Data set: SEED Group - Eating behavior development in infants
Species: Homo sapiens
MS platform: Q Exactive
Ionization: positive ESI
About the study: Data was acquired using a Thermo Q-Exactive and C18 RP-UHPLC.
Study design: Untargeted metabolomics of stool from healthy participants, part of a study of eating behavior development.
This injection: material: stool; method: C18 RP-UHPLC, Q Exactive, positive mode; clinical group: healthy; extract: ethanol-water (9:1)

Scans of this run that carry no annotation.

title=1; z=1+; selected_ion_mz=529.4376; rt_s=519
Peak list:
• 243.120,6
• 458.399,100
• 459.402,10
END
